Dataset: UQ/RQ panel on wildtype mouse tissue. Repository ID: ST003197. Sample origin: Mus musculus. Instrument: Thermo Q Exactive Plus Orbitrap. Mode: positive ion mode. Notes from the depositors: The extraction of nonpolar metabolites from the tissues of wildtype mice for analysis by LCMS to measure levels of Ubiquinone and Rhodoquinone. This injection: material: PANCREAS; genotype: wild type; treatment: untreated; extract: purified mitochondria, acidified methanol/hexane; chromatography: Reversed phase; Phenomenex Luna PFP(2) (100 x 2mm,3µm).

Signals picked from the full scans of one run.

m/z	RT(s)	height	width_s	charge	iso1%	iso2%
928.605	1	4.8e4	26	-	-	-
865.583	1	2.9e4	7	-	-	-
883.498	2	2.8e4	1	-	-	-
884.510	2	3.4e4	14	-	-	-
820.581	2	3.0e4	4	-	-	-
898.519	2	2.2e4	8	-	-	-
798.586	3	2.4e4	2	-	-	-
775.550	3	2.7e4	3	-	-	-
815.543	3	4.5e4	7	-	-	-
757.553	3	2.2e4	1	-	-	-
865.572	3	2.7e4	2	-	-	-
874.499	3	3.7e4	1	-	-	-
866.484	3	2.1e4	5	-	-	-
901.542	4	2.1e4	4	-	-	-
731.570	4	2.7e4	6	-	-	-
882.618	4	2.4e4	11	-	-	-
855.571	5	2.1e4	8	-	-	-
798.609	5	2.6e4	1	-	-	-
826.548	5	2.4e4	3	-	-	-
930.620	5	2.4e4	1	-	-	-
875.514	5	3.0e4	5	-	-	-
927.514	6	3.3e4	14	-	-	-
842.541	6	4.1e4	1	-	-	-
850.479	6	2.6e4	1	-	-	-
834.251	6	2.5e4	6	-	-	-
844.623	7	2.5e4	9	-	-	-
820.570	7	2.8e4	2	-	-	-
875.495	7	2.5e4	1	-	-	-
874.522	8	4.0e4	2	-	-	-
828.531	8	2.9e4	1	-	-	-
883.489	8	2.6e4	3	-	-	-
929.581	8	3.0e4	3	-	-	-
798.609	8	2.6e4	6	-	-	-
731.571	8	2.8e4	4	-	-	-
834.253	8	2.6e4	1	-	-	-
843.527	8	2.5e4	2	-	-	-
933.533	8	2.8e4	11	-	-	-
828.546	8	2.4e4	1	-	-	-
759.265	8	2.3e4	1	-	-	-
866.483	9	2.4e4	2	-	-	-
850.479	9	2.3e4	2	-	-	-
828.530	10	3.0e4	2	-	-	-
930.592	10	2.4e4	6	-	-	-
883.506	10	2.4e4	7	-	-	-
875.528	10	2.2e4	1	-	-	-
834.251	11	2.2e4	2	-	-	-
815.544	11	4.3e4	5	-	-	-
874.522	11	3.9e4	2	-	-	-
850.486	11	2.9e4	20	-	-	-
875.510	11	2.7e4	2	-	-	-
826.548	11	2.3e4	3	-	-	-
774.585	12	4.6e4	2	-	-	-
932.513	12	3.1e4	14	-	-	-
844.612	12	2.1e4	3	-	-	-
958.526	12	3.7e4	17	1	40	-
828.526	12	2.6e4	2	-	-	-
874.712	13	2.8e4	1	-	-	-
846.616	13	2.3e4	13	-	-	-
843.521	13	2.2e4	5	-	-	-
741.535	13	2.6e4	3	-	-	-
814.683	13	2.4e4	3	-	-	-
929.578	13	2.9e4	1	-	-	-
731.570	13	2.6e4	2	-	-	-
913.571	14	2.1e4	6	-	-	-
842.531	14	4.7e4	13	-	-	-
834.238	14	2.7e4	3	-	-	-
775.553	14	2.3e4	4	-	-	-
774.579	14	4.1e4	2	-	-	-
875.520	14	2.5e4	2	-	-	-
929.565	14	3.2e4	2	-	-	-
798.608	14	2.8e4	2	-	-	-
844.476	14	2.1e4	5	-	-	-
826.551	14	2.1e4	2	-	-	-
774.592	14	4.1e4	2	-	-	-
944.483	14	3.6e4	15	-	-	-
933.531	14	2.6e4	9	-	-	-
738.522	14	2.2e4	17	-	-	-
828.540	15	2.4e4	4	-	-	-
828.526	15	2.6e4	3	-	-	-
722.495	15	2.4e4	2	-	-	-
916.544	15	2.4e4	5	-	-	-
930.592	15	2.3e4	4	-	-	-
883.505	15	2.1e4	6	-	-	-
875.518	15	2.5e4	1	-	-	-
759.265	15	2.3e4	3	-	-	-
798.586	16	2.5e4	1	-	-	-
834.244	16	2.4e4	3	-	-	-
758.341	16	2.8e4	21	-	-	-
901.539	17	2.2e4	9	-	-	-
820.574	17	3.4e4	12	-	-	-
932.506	17	2.6e4	2	-	-	-
828.542	17	2.3e4	2	-	-	-
852.547	17	2.1e4	1	-	-	-
884.510	18	3.4e4	5	-	-	-
930.622	18	2.5e4	1	-	-	-
774.597	18	4.9e4	8	-	-	-
798.610	18	2.7e4	3	-	-	-
874.510	18	3.5e4	1	-	-	-
795.572	18	2.9e4	2	-	-	-
874.728	18	2.9e4	6	-	-	-
848.475	18	2.4e4	13	-	-	-
844.624	19	2.6e4	3	-	-	-
828.530	19	2.7e4	4	-	-	-
877.559	19	4.0e4	4	-	-	-
932.511	19	3.0e4	1	1	93	-
826.546	19	2.2e4	4	-	-	-
930.594	20	2.3e4	3	-	-	-
815.542	20	4.7e4	12	-	-	-
874.733	20	2.6e4	1	-	-	-
843.524	20	2.7e4	14	-	-	-
820.583	20	3.1e4	1	-	-	-
901.541	20	2.2e4	4	-	-	-
929.568	21	2.7e4	3	-	-	-
884.516	21	2.8e4	1	-	-	-
874.511	21	3.8e4	2	1	72	-
927.515	21	3.2e4	9	-	-	-
932.511	21	2.6e4	1	-	-	-
930.594	21	2.2e4	3	-	-	-
861.525	21	4.0e4	4	-	-	-
874.522	21	4.2e4	2	-	-	-
828.538	22	2.6e4	5	-	-	-
884.497	22	2.4e4	1	-	-	-
932.521	22	3.3e4	1	-	-	-
874.723	23	3.0e4	4	-	-	-
874.510	24	3.9e4	1	-	-	-
933.531	24	2.7e4	7	-	-	-
850.476	24	2.2e4	2	-	-	-
738.535	25	2.5e4	8	-	-	-
882.490	25	2.4e4	3	-	-	-
758.340	25	2.4e4	1	-	-	-
932.508	25	2.9e4	4	-	-	-
865.584	25	2.4e4	1	-	-	-
874.510	26	4.1e4	1	-	-	-
833.252	26	2.5e4	1	-	-	-
913.590	26	2.1e4	1	-	-	-
878.576	26	4.0e4	27	-	-	-
815.540	26	5.6e4	2	-	-	-
842.520	26	4.7e4	3	-	-	-
877.560	26	4.4e4	11	-	-	-
930.620	26	4.1e4	3	-	-	-
820.580	26	3.8e4	1	-	-	-
912.564	26	3.7e4	2	-	-	-
844.625	26	2.7e4	6	-	-	-
870.546	26	2.1e4	11	-	-	-
884.520	26	2.5e4	3	-	-	-
862.528	26	4.2e4	2	-	-	-
874.526	27	3.9e4	3	-	-	-
820.573	27	3.9e4	1	-	-	-
913.571	27	2.9e4	1	-	-	-
865.576	27	3.2e4	19	-	-	-
802.647	27	2.8e4	2	-	-	-
775.554	27	2.6e4	1	-	-	-
856.589	27	2.2e4	3	-	-	-
903.588	27	5.5e4	25	-	-	-
844.611	27	2.9e4	6	-	-	-
846.616	27	2.8e4	4	-	-	-
966.469	27	2.7e4	4	-	-	-
866.657	27	2.5e4	1	-	-	-
964.477	27	3.4e4	4	-	-	-
765.508	27	3.2e4	4	-	-	-
928.583	28	5.9e4	4	-	-	-
704.550	28	2.8e4	2	-	-	-
779.564	28	2.3e4	5	-	-	-
815.554	28	5.5e4	2	-	-	-
943.485	28	2.5e4	2	-	-	-
855.569	28	2.3e4	8	-	-	-
968.475	28	2.1e4	1	-	-	-
799.561	28	2.5e4	7	-	-	-
834.239	28	2.2e4	10	-	-	-
892.654	28	2.8e4	2	1	68	-
922.719	28	2.8e4	3	1	53	-
821.559	28	2.7e4	4	-	-	-
908.611	28	2.5e4	2	-	-	-
940.775	28	2.5e4	3	-	-	-
749.535	28	6.7e4	1	-	-	-
820.586	28	5.7e4	3	-	-	-
620.438	28	5.6e4	3	1	32	-
704.559	28	3.9e4	4	-	-	-
824.611	28	3.5e4	2	-	-	-
644.495	28	3.3e4	3	-	-	-
614.484	28	2.6e4	3	-	-	-
613.515	28	2.4e4	5	-	-	-
850.630	28	2.4e4	3	-	-	-
813.675	28	7.8e4	6	1	76	-
758.342	28	7.3e4	4	-	-	-
738.544	28	5.4e4	5	1	54	-
952.771	28	5.0e4	2	1	65	-
703.553	28	4.6e4	4	-	-	-
822.606	28	4.6e4	1	-	-	-
758.938	28	3.8e4	4	3	129	-
765.527	28	3.6e4	2	-	-	-
884.750	28	3.3e4	2	1	60	-
865.579	28	3.2e4	6	-	-	-
846.629	28	3.1e4	2	-	-	-
707.540	28	2.9e4	3	-	-	-
688.518	28	2.7e4	2	1	59	-
782.272	28	2.7e4	4	-	-	-
760.282	28	2.3e4	2	-	-	-
842.661	29	7.9e4	2	-	-	-
778.560	29	6.0e4	4	-	-	-
757.560	29	5.4e4	4	-	-	-
886.569	29	5.2e4	1	-	-	-
843.686	29	4.9e4	1	-	-	-
692.523	29	4.9e4	5	1	48	-
848.612	29	4.3e4	3	-	-	-
741.531	29	4.3e4	6	-	-	-
755.554	29	4.2e4	4	-	-	-
802.655	29	4.1e4	2	-	-	-
886.757	29	3.8e4	3	-	-	-
672.524	29	3.1e4	3	-	-	-
723.511	29	3.0e4	2	-	-	-
913.575	29	3.0e4	2	-	-	-
867.660	29	2.9e4	2	-	-	-
891.594	29	2.6e4	5	-	-	-
979.673	29	4.7e4	1	1	59	-
678.475	29	4.2e4	3	1	35	70
802.636	29	3.2e4	2	1	69	-
914.762	29	3.0e4	3	1	60	-
978.781	29	2.5e4	2	-	-	-
642.516	29	2.4e4	3	-	-	-
635.464	29	2.2e4	5	-	-	-
976.779	29	2.1e4	1	-	-	-
616.460	29	2.1e4	4	-	-	-
652.410	29	4.6e4	2	-	-	-
634.451	29	3.8e4	5	-	-	-
696.436	29	3.7e4	2	-	-	-
882.608	29	3.5e4	16	-	-	-
828.537	29	3.4e4	6	-	-	-
929.582	29	3.2e4	5	-	-	-
892.650	29	2.6e4	2	-	-	-
856.580	29	2.4e4	2	-	-	-
608.387	29	6.5e4	1	-	-	-
749.515	29	6.0e4	3	-	-	-
729.556	29	2.8e4	4	-	-	-
927.525	29	2.4e4	2	-	-	-
623.502	29	2.1e4	4	-	-	-
878.570	29	3.7e4	2	-	-	-
631.560	29	3.7e4	2	-	-	-
832.242	29	3.2e4	2	-	-	-
886.550	29	6.3e4	4	-	-	-
930.621	29	3.2e4	3	-	-	-
645.543	29	2.4e4	1	-	-	-
850.479	29	2.1e4	2	-	-	-
842.521	29	4.3e4	1	-	-	-
862.533	29	4.0e4	4	-	-	-
844.621	29	2.5e4	2	-	-	-
875.515	29	2.4e4	3	-	-	-
826.550	29	2.2e4	3	-	-	-
912.568	30	3.9e4	4	-	-	-
943.495	30	4.0e4	1	-	-	-
861.526	30	4.3e4	10	-	-	-
833.241	30	3.0e4	5	-	-	-
958.526	30	2.6e4	3	-	-	-
878.581	30	3.6e4	1	-	-	-
720.294	31	5.6e4	1	1	33	-
928.604	31	3.8e4	3	-	-	-
984.674	31	3.7e4	1	-	-	-
636.329	31	2.2e4	1	-	-	-
611.065	31	2.1e4	1	-	-	-
791.210	31	6.9e4	1	-	-	-
769.223	31	6.1e4	1	1	30	42
975.382	31	6.1e4	1	-	-	-
781.255	31	5.1e4	1	-	-	-
760.272	31	4.3e4	1	-	-	-
798.609	31	3.6e4	2	-	-	-
797.217	31	3.2e4	1	-	-	-
716.318	31	3.2e4	1	-	-	-
988.643	31	2.8e4	1	1	59	-
813.196	31	2.5e4	1	-	-	-
793.207	31	2.4e4	1	-	-	-
829.175	31	2.2e4	1	-	-	-
878.571	31	3.1e4	2	1	63	-
722.506	31	2.2e4	2	-	-	-
738.539	32	3.7e4	2	1	44	-
842.518	32	3.3e4	2	-	-	-
761.215	32	2.4e4	2	-	-	-
817.674	35	2.5e4	1	-	-	-
834.240	35	2.2e4	2	-	-	-
881.592	36	2.3e4	1	-	-	-
834.514	36	2.3e4	3	-	-	-
797.582	36	2.1e4	2	-	-	-
882.499	36	2.4e4	2	1	81	-
931.516	37	5.9e4	67	1	52	-
933.532	37	2.5e4	6	-	-	-
834.596	37	6.8e4	1	-	-	-
862.542	37	3.4e4	4	-	-	-
843.526	37	2.2e4	4	-	-	-
884.512	37	2.7e4	6	-	-	-
874.515	37	3.6e4	4	-	-	-
927.517	37	3.5e4	12	-	-	-
748.603	37	3.6e4	1	-	-	-
878.575	37	3.5e4	3	1	46	-
722.502	37	2.9e4	8	-	-	-
820.583	37	2.8e4	2	-	-	-
900.550	37	2.5e4	31	-	-	-
943.489	38	4.4e4	12	-	-	-
754.550	38	3.2e4	2	1	57	-
834.247	38	2.5e4	5	-	-	-
930.593	38	2.2e4	4	-	-	-
844.625	38	2.5e4	2	-	-	-
843.517	38	2.2e4	3	-	-	-
731.567	38	2.9e4	3	-	-	-
945.483	38	2.2e4	8	-	-	-
764.518	38	3.4e4	7	-	-	-
727.546	38	5.8e4	52	-	-	-
748.538	38	4.4e4	3	-	-	-
927.753	38	3.2e4	5	-	-	-
882.486	38	2.3e4	4	-	-	-
701.531	38	3.7e4	24	-	-	-
708.502	38	3.5e4	3	1	39	-
758.341	38	2.5e4	2	-	-	-
741.524	38	2.1e4	4	-	-	-
932.514	39	2.5e4	2	-	-	-
749.516	39	4.3e4	43	-	-	-
844.613	39	2.1e4	2	-	-	-
930.623	39	3.0e4	2	-	-	-
848.474	39	2.1e4	5	-	-	-
634.450	39	2.4e4	22	-	-	-
708.512	39	2.9e4	2	-	-	-
761.215	39	2.3e4	74	-	-	-
850.481	39	2.1e4	6	-	-	-
700.527	39	8.3e4	22	-	-	-
928.605	39	4.1e4	7	-	-	-
620.444	39	2.5e4	2	-	-	-
773.595	39	7.3e4	18	-	-	-
728.557	40	3.9e4	62	-	-	-
753.562	40	3.9e4	16	-	-	-
621.303	40	2.3e4	2	1	37	-
717.528	40	3.8e4	19	-	-	-
616.462	40	3.7e4	2	1	33	-
839.547	40	7.5e4	72	-	-	-
874.726	40	2.7e4	4	-	-	-
602.523	40	2.2e4	26	-	-	-
748.537	40	4.3e4	2	-	-	-
861.517	40	3.3e4	2	-	-	-
846.615	40	2.3e4	8	-	-	-
778.562	41	3.2e4	13	-	-	-
929.570	41	2.4e4	1	-	-	-
607.556	41	2.1e4	18	-	-	-
874.518	41	3.7e4	2	-	-	-
820.579	41	3.1e4	4	-	-	-
884.515	41	3.0e4	3	-	-	-
741.532	41	2.9e4	2	-	-	-
708.508	41	2.8e4	3	1	43	-
844.621	41	2.2e4	1	-	-	-
834.241	41	2.6e4	4	-	-	-
797.591	42	4.5e4	6	-	-	-
674.508	42	2.6e4	2	-	-	-
774.604	42	4.2e4	5	-	-	-
754.551	42	3.6e4	10	1	54	-
616.181	42	2.3e4	2	-	-	-
833.586	42	5.1e4	8	-	-	-
979.581	42	8.3e4	1	1	56	-
748.603	42	4.7e4	8	-	-	-
602.211	42	4.7e4	2	1	38	27
608.228	42	4.5e4	2	1	23	-
842.670	42	2.7e4	7	1	68	-
624.199	42	4.6e4	2	1	44	-
916.531	42	2.7e4	3	-	-	-
626.214	42	2.6e4	2	-	-	-
814.676	42	2.6e4	5	-	-	-
933.538	42	2.5e4	5	-	-	-
759.266	42	2.6e4	4	-	-	-
802.652	42	2.2e4	1	-	-	-
835.620	43	6.3e4	59	-	-	-
758.273	43	5.4e4	46	-	-	-
957.526	43	5.2e4	49	-	-	-
927.750	43	3.7e4	21	-	-	-
831.562	43	2.9e4	8	-	-	-
891.591	43	2.1e4	7	-	-	-
874.515	43	3.0e4	1	-	-	-
933.531	43	2.9e4	10	-	-	-
932.515	43	2.5e4	3	-	-	-
844.619	43	2.5e4	1	-	-	-
930.623	43	3.5e4	11	-	-	-
890.592	43	6.4e4	124	-	-	-
736.580	43	5.7e4	48	-	-	-
846.511	43	2.7e4	3	-	-	-
855.571	43	2.2e4	11	-	-	-
903.587	44	5.6e4	16	-	-	-
908.639	44	2.3e4	1	-	-	-
630.549	44	8.1e4	52	-	-	-
653.547	44	5.9e4	133	-	-	-
864.564	44	5.3e4	18	-	-	-
943.490	44	3.5e4	10	-	-	-
759.265	44	2.5e4	2	-	-	-
655.567	44	4.0e4	49	-	-	-
862.534	44	3.5e4	8	-	-	-
834.249	44	2.8e4	3	-	-	-
833.257	44	2.7e4	2	-	-	-
822.534	44	4.6e4	3	-	-	-
821.532	44	2.8e4	4	-	-	-
875.507	44	2.4e4	1	-	-	-
797.523	44	6.8e4	2	1	80	-
958.527	44	3.4e4	14	1	42	-
916.543	44	2.2e4	1	-	-	-
928.582	45	5.2e4	4	-	-	-
877.560	45	4.4e4	16	-	-	-
848.551	45	3.6e4	3	-	-	-
600.511	45	3.1e4	19	-	-	-
